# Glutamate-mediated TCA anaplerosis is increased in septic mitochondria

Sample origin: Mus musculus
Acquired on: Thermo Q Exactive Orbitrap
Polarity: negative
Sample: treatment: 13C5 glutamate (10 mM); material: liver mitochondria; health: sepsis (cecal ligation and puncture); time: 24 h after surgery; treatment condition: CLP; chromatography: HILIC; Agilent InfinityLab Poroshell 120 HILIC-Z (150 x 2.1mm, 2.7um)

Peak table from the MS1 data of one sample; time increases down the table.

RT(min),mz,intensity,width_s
34.36,743.069,2.9e5,17
34.37,511.020,1.2e6,31
34.37,143.021,5.0e5,35
34.38,373.012,1.6e6,40
34.38,593.022,1.1e6,29
34.38,537.019,9.8e5,29
34.41,675.024,8.8e5,26
34.41,798.044,4.2e5,18
34.41,307.028,2.6e5,27
34.41,738.999,2.0e5,25
34.42,455.015,1.2e6,33
34.42,291.008,1.0e6,41
34.48,656.998,2.5e5,26
34.58,127.002,2.1e6,57
34.58,209.005,4.7e5,47
34.63,141.020,2.2e5,14
34.65,649.010,2.7e5,13
34.66,403.002,7.5e5,12
34.66,485.005,6.2e5,13
34.66,567.008,3.8e5,12
34.69,141.014,2.4e5,14
34.70,320.998,3.8e5,13
34.76,156.991,5.4e5,28
34.82,407.021,2.3e5,6
34.83,611.043,2.7e5,8
34.85,283.030,4.4e6,11
34.85,202.027,2.9e6,10
34.85,365.033,2.7e6,9
34.85,447.036,1.9e6,9
34.85,529.040,5.9e5,8
34.85,433.021,4.5e5,12
34.85,351.017,4.2e5,11
34.85,173.031,3.1e5,11
34.86,217.004,5.0e6,4
34.86,174.003,4.2e5,10
34.87,343.038,1.7e6,7
34.87,507.045,8.5e5,6
34.87,425.042,5.2e5,6
34.87,269.014,4.7e5,11
34.87,589.048,4.1e5,6
34.87,329.023,2.5e5,7
34.87,157.036,2.5e5,10
34.87,671.050,2.1e5,7
34.88,187.010,1.3e6,11
34.88,285.027,6.2e5,11
34.88,284.030,4.5e5,10
34.88,301.028,3.9e5,7
34.89,176.982,2.3e5,11
34.90,367.031,3.4e5,10
34.91,159.015,2.8e5,12
34.91,523.023,2.3e5,11
34.92,359.016,5.8e5,12
34.92,441.020,2.9e5,13
34.96,463.014,2.9e5,23
34.97,189.009,4.1e5,25
34.98,374.994,2.1e5,19
34.99,299.007,1.4e6,25
34.99,202.988,6.4e5,47
34.99,189.980,3.8e5,24
34.99,220.997,2.7e5,25
35.01,381.011,6.2e5,25
35.04,231.979,2.7e5,22
35.12,236.972,5.0e5,26
35.16,234.977,1.4e6,27
35.20,115.921,1.7e6,33
35.73,115.921,1.4e6,4
35.73,116.929,5.2e5,55
35.80,115.921,1.3e6,12
35.99,115.921,1.2e6,4
36.15,115.921,1.2e6,48
36.15,116.929,5.9e5,30
36.64,141.017,4.9e6,4
